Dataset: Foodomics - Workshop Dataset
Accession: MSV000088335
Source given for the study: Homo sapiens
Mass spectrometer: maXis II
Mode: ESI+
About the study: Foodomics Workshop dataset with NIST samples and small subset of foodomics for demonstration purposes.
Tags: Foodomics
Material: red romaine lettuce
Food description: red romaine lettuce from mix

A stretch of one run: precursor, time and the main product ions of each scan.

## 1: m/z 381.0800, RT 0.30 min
147.0130 5
173.0151 6
177.0239 5
186.0294 5
203.0536 100
204.0520 6
206.8875 11
210.9467 5
247.0403 5
248.8985 32

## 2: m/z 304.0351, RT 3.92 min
137.0220 57
153.0194 100
201.0499 49
229.0506 82
257.0453 71
285.0341 52

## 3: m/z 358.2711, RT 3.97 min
86.0978 100
87.1041 10
132.1065 4
199.1814 42
245.1852 26

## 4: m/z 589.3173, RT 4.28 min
133.0878 4
217.1015 4
261.1337 3
305.1625 4
349.1893 5
437.2421 5
558.0212 9
564.2737 4
586.3030 37
586.8066 26
587.3046 12
589.3135 100

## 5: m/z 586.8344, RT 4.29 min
89.0617 21
133.0867 49
305.1549 25
349.1858 25
393.2126 28
558.0184 100

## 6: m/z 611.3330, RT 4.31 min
133.0844 10
261.1319 11
393.2079 10
437.2351 7
586.2985 13
608.3174 100
608.8144 62
609.3176 30
609.8228 11

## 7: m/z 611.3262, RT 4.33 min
89.0603 6
133.0889 6
177.1138 7
349.1714 4
393.2101 3
437.2316 7
481.2567 4
608.3114 28
608.8171 16
609.3148 10
609.8221 5
611.3250 100

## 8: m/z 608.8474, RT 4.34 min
89.0633 68
133.0868 100
239.1494 46
393.2096 50
481.2628 67

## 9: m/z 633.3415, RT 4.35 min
89.0641 3
133.0864 8
177.1149 2
192.0781 4
305.1566 3
367.1062 3
393.2023 3
437.2310 5
608.3154 3
630.3289 28
630.8311 21
631.3324 8
631.8215 3
633.3389 100

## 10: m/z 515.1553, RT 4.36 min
151.0754 3
157.1037 5
167.0859 21
185.0988 10
195.0806 61
196.0880 20
197.0968 8
198.0690 4
213.0903 18
223.0764 100
224.0780 16
227.1095 10
241.0859 11
255.1028 50
256.1076 10
271.0622 4
285.0767 4
333.0649 6

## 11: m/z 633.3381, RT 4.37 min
89.0603 3
133.0843 6
144.0742 2
437.2395 3
481.2614 4
482.2749 3
525.2994 3
630.3275 30
630.8328 19
631.3290 6
631.8327 3
633.3358 100

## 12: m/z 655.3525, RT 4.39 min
89.0596 2
133.0892 4
177.1139 2
305.1600 2
349.1848 3
393.2110 3
437.2310 2
525.2913 2
622.0311 2
630.3270 2
652.3425 30
652.8466 19
653.3482 10
653.8462 3
655.3515 100

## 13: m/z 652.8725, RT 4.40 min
89.0608 100
133.0879 81
393.2076 36
438.2379 29
481.2596 68
525.2855 40
630.8233 28

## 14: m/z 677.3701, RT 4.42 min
89.0623 4
111.0455 2
133.0865 5
155.0730 2
177.1131 3
243.1219 2
261.1295 4
287.1483 2
305.1573 2
349.1917 2
393.2119 2
437.2371 4
481.2676 2
674.3530 27
674.8572 15
675.3524 6
675.8620 2
677.3636 100

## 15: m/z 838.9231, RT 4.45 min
120.0818 8
201.0857 23
203.1030 100
204.1069 10
209.0921 5
300.1579 19
314.1751 4
413.2439 16
481.3118 4
526.3329 12
583.3417 5
786.4135 5

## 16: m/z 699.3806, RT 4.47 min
89.0641 4
133.0851 4
243.1250 3
261.1331 3
305.1566 3
349.1822 3
350.1804 2
393.2030 3
437.2343 2
525.2827 5
696.3667 29
696.8697 21
697.3668 7
697.8651 2
699.3765 100

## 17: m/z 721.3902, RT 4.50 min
89.0609 3
133.0871 8
261.1275 3
305.1555 3
349.1844 3
481.2662 3
488.1718 2
534.2192 13
535.2286 5
536.2349 3
566.2516 14
567.2523 3
569.3145 4
718.3824 28
718.8819 21
719.3868 12
719.8860 3
721.3905 100

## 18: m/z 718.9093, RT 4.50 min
89.0594 32
113.0613 14
133.0860 45
155.0692 16
177.1134 13
221.1434 15
287.1532 16
349.1753 16
437.2359 26
481.2590 42
525.2976 15
534.2242 58
566.2482 100
567.2482 12
569.3167 20

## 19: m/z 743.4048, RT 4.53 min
133.0865 13
177.1145 4
305.1562 4
481.2684 4
525.2852 4
740.3969 25
740.8927 20
741.4033 9
743.4029 100

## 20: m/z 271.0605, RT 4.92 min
153.0208 13
243.0587 5
271.0618 100

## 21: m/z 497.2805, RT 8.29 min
441.2170 33
497.2770 100

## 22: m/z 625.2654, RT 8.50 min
331.9555 2
393.9705 3
413.9801 2
455.9877 4
475.9946 4
477.9886 7
538.2579 2
540.0063 14
541.0087 3
558.0181 5
622.0285 100
623.0314 26
625.2658 4

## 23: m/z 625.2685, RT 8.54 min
393.9714 3
413.9755 2
475.9933 3
477.9888 5
540.0068 12
558.0173 5
622.0279 100
623.0314 25

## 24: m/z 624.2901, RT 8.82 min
475.9941 2
477.9895 4
540.0063 10
558.0156 4
622.0285 100

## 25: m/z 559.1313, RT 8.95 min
357.0708 5
559.1301 100

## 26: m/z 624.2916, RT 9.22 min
393.9709 2
475.9924 3
477.9893 4
540.0052 11
545.2545 3
558.0162 4
605.2769 3
622.0283 100

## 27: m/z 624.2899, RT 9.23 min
393.9708 2
455.9879 2
475.9937 3
477.9901 4
540.0059 12
545.2537 4
558.0162 4
605.2760 3
622.0283 100

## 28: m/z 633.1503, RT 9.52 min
137.0614 5
249.1839 3
277.1797 5
287.0162 4
355.0693 6
356.0703 5
357.0691 9
358.0616 5
361.0237 3
373.0925 3
633.1501 100

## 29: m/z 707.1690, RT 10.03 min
190.9034 8
203.0532 3
357.0660 5
577.5223 14
578.5269 12
704.6152 11
705.6210 10
707.1699 100

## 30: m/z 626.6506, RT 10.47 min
190.9008 10
291.9412 3
331.9589 4
334.9416 4
413.9782 3
416.9772 3
477.9922 7
478.9937 7
541.0098 16
542.0040 6
559.0233 4
622.0339 4
623.0319 100
624.0367 67
624.7499 13
625.0743 18

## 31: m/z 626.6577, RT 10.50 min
190.9045 10
290.9281 4
393.9693 3
394.9709 4
414.9823 4
477.9921 5
478.9933 6
540.0065 6
541.0109 10
542.0089 4
558.0337 4
559.0204 6
560.0204 3
622.0266 6
623.0326 100
624.0355 72
624.7487 9
625.0715 9

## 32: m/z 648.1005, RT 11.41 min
120.9890 8
218.9239 8
284.8177 7
648.1029 100

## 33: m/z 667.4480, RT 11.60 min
80.9511 6
132.9881 4
158.9627 12
226.9530 6
651.4366 5
652.0972 5
664.1840 5
667.4503 100

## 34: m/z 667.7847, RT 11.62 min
226.9498 6
651.7831 6
667.7877 100

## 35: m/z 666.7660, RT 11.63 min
158.9641 8
226.9538 8
651.4323 7
651.7680 11
663.1198 9
663.4667 21
663.7690 8
666.7709 100

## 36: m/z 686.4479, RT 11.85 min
80.9494 5
216.9219 5
226.9509 7
615.5874 5
671.1118 7
682.7969 4
684.4474 6
686.4495 100

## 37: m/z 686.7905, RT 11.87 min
158.9621 6
616.5862 6
671.1232 5
686.7906 100

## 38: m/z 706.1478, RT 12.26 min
158.9636 5
216.9228 7
226.9510 10
704.5079 5
706.1497 100

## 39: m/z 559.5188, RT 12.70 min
559.5187 100
